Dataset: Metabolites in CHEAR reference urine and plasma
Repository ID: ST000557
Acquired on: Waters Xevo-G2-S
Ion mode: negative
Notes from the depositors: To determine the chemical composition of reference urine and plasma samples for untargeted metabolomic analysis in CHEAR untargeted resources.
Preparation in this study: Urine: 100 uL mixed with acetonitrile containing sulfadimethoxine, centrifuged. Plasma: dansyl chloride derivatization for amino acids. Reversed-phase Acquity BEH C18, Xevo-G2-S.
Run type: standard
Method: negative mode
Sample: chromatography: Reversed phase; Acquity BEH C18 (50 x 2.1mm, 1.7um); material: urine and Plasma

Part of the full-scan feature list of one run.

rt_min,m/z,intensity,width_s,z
4.35,342.997,2.5e3,29,-
4.35,493.008,2.4e3,25,-
4.35,352.985,2.0e3,10,-
4.35,585.014,2.0e3,14,-
4.35,118.928,1.8e3,11,-
4.35,216.852,1.8e3,14,-
4.35,299.001,1.8e3,11,-
4.35,527.024,1.7e3,10,-
4.35,271.000,1.7e3,8,-
4.35,627.002,1.6e3,16,-
4.35,671.025,1.6e3,12,-
4.35,637.021,1.5e3,7,-
4.35,693.027,1.5e3,5,-
4.35,180.992,1.4e3,8,-
4.35,721.009,1.4e3,9,-
4.35,697.018,1.4e3,13,-
4.35,673.011,1.4e3,7,-
4.35,601.037,1.4e3,9,-
4.37,390.996,3.1e3,19,-
4.37,230.990,2.8e3,27,-
4.37,601.025,2.2e3,10,-
4.37,361.010,2.0e3,11,-
4.37,157.932,1.7e3,26,-
4.37,552.994,1.5e3,9,-
4.37,503.023,1.5e3,10,-
4.38,242.990,3.7e3,8,-
4.38,300.995,3.5e3,12,-
4.38,191.019,3.4e3,58,-
4.38,84.938,3.4e3,91,-
4.38,318.988,2.7e3,12,-
4.38,358.989,2.2e3,7,-
4.38,332.988,2.1e3,6,-
4.38,511.010,2.1e3,21,-
4.38,366.999,2.1e3,22,-
4.38,188.998,2.0e3,27,-
4.38,145.930,2.0e3,30,-
4.38,310.990,1.9e3,8,-
4.38,659.018,1.8e3,11,-
4.38,389.012,1.8e3,32,-
4.38,355.012,1.7e3,5,-
4.38,549.020,1.5e3,7,-
4.38,303.009,1.5e3,9,-
4.38,386.992,1.4e3,10,-
4.40,450.998,2.6e3,24,-
4.40,258.991,2.5e3,21,-
4.40,341.009,2.4e3,10,-
4.40,439.003,2.3e3,13,-
4.40,129.936,2.2e3,24,-
4.40,398.991,2.1e3,20,-
4.40,531.020,2.0e3,9,-
4.40,402.986,1.9e3,13,-
4.40,432.988,1.9e3,28,-
4.40,348.988,1.7e3,11,-
4.40,434.986,1.7e3,8,-
4.40,449.009,1.7e3,9,-
4.40,589.018,1.7e3,10,-
4.40,713.006,1.7e3,10,-
4.40,522.994,1.6e3,10,-
4.40,546.998,1.6e3,8,-
4.40,529.019,1.5e3,8,-
4.40,681.013,1.4e3,7,-
4.40,422.986,1.4e3,14,-
4.42,372.997,3.0e3,29,-
4.42,344.996,2.9e3,10,-
4.42,406.998,2.6e3,26,-
4.42,326.989,2.3e3,9,-
4.42,256.995,2.1e3,19,-
4.42,323.020,2.0e3,5,-
4.42,282.990,1.9e3,11,-
4.42,583.039,1.7e3,10,-
4.42,580.998,1.7e3,21,-
4.42,461.008,1.6e3,11,-
4.42,641.010,1.6e3,13,-
4.42,382.983,1.5e3,25,-
4.42,304.976,1.5e3,7,-
4.42,444.998,1.5e3,7,-
4.42,507.023,1.5e3,12,-
4.42,248.980,1.4e3,11,-
4.44,287.006,2.5e3,8,-
4.44,547.012,2.5e3,5,-
4.44,202.998,2.5e3,10,-
4.44,481.006,2.4e3,19,-
4.44,465.006,2.1e3,10,-
4.44,417.005,2.1e3,8,-
4.44,177.903,1.9e3,10,-
4.44,328.989,1.9e3,13,-
4.44,531.009,1.9e3,13,-
4.44,711.046,1.6e3,10,-
4.44,571.016,1.6e3,10,-
4.44,98.956,1.6e3,26,-
4.44,613.019,1.6e3,9,-
4.44,719.009,1.6e3,14,-
4.44,595.037,1.5e3,8,-
4.44,669.021,1.5e3,14,-
4.44,657.019,1.5e3,9,-
4.44,643.029,1.4e3,8,-
4.44,263.003,1.4e3,8,-
4.45,264.992,3.3e3,16,-
4.45,352.992,3.0e3,30,-
4.45,314.986,2.7e3,42,-
4.45,118.926,2.2e3,38,-
4.45,483.009,2.1e3,7,-
4.45,114.949,1.9e3,55,-
4.45,290.988,1.8e3,23,-
4.45,619.022,1.8e3,12,-
4.45,405.007,1.8e3,5,-
4.45,366.988,1.6e3,14,-
4.45,564.991,1.6e3,17,-
4.45,649.016,1.6e3,13,-
4.45,575.005,1.5e3,6,-
4.47,360.997,2.6e3,48,-
4.47,284.994,2.4e3,14,-
4.47,391.011,2.3e3,10,-
4.47,336.994,2.1e3,6,-
4.47,356.998,2.0e3,6,-
4.47,188.999,1.9e3,22,-
4.47,505.012,1.8e3,14,-
4.47,582.998,1.8e3,8,-
4.47,415.023,1.6e3,11,-
4.47,488.986,1.5e3,9,-
4.47,530.995,1.5e3,14,-
4.49,413.000,2.9e3,18,-
4.49,288.989,2.5e3,9,-
4.49,369.006,2.5e3,9,-
4.49,228.989,2.3e3,7,-
4.49,433.017,2.2e3,6,-
4.49,129.932,2.1e3,8,-
4.49,365.003,2.0e3,21,-
4.49,358.998,2.0e3,8,-
4.49,403.017,1.9e3,51,-
4.49,170.990,1.9e3,9,-
4.49,130.993,1.8e3,96,-
4.49,266.983,1.8e3,7,-
4.49,254.982,1.7e3,19,-
4.49,675.015,1.6e3,18,-
4.49,617.017,1.6e3,18,-
4.49,482.989,1.6e3,15,-
4.49,491.016,1.5e3,19,-
4.49,615.004,1.4e3,21,-
4.49,440.983,1.4e3,8,-
4.49,267.002,1.4e3,4,-
4.50,153.869,3.0e3,38,-
4.50,362.998,2.6e3,4,-
4.50,490.999,2.5e3,13,-
4.50,339.010,2.3e3,28,-
4.50,333.008,2.0e3,8,-
4.50,216.854,1.9e3,8,-
4.50,328.982,1.9e3,13,-
4.50,430.989,1.6e3,8,-
4.50,473.017,1.6e3,19,-
4.50,238.994,1.6e3,18,-
4.50,289.005,1.6e3,10,-
4.50,634.998,1.6e3,22,-
4.50,709.011,1.4e3,13,-
4.50,551.006,1.4e3,5,-
4.52,376.989,2.5e3,19,-
4.52,320.994,2.5e3,14,-
4.52,356.984,2.4e3,21,-
4.52,408.995,2.2e3,15,-
4.52,433.010,1.8e3,25,-
4.52,180.986,1.8e3,19,-
4.52,517.019,1.8e3,11,-
4.52,256.981,1.7e3,11,-
4.52,272.996,1.7e3,10,-
4.52,443.006,1.6e3,10,-
4.52,498.992,1.6e3,12,-
4.52,557.012,1.5e3,8,-
4.52,607.000,1.5e3,9,-
4.52,260.999,1.4e3,7,-
4.54,340.981,2.2e3,16,-
4.54,501.009,2.2e3,26,-
4.54,342.987,2.0e3,12,-
4.54,350.994,2.0e3,5,-
4.54,514.994,1.9e3,10,-
4.54,276.998,1.9e3,4,-
4.54,627.026,1.8e3,6,-
4.54,382.999,1.7e3,10,-
4.54,222.999,1.6e3,11,-
4.54,325.015,1.5e3,7,-
4.54,701.026,1.5e3,16,-
4.54,529.002,1.4e3,6,-
4.55,402.999,2.5e3,8,-
4.55,158.940,2.3e3,26,-
4.55,292.985,2.1e3,10,-
4.55,492.998,2.1e3,8,-
4.55,533.005,2.0e3,13,-
4.55,484.986,1.8e3,14,-
4.55,216.987,1.8e3,4,-
4.55,421.013,1.7e3,18,-
4.55,225.002,1.6e3,16,-
4.57,390.998,3.6e3,6,-
4.57,218.989,3.0e3,23,-
4.57,268.987,2.7e3,13,-
4.57,421.004,2.7e3,7,-
4.57,226.994,2.3e3,8,-
4.57,273.001,2.1e3,10,-
4.57,251.000,2.0e3,13,-
4.57,567.024,1.8e3,6,-
4.57,321.011,1.8e3,6,-
4.57,426.985,1.7e3,8,-
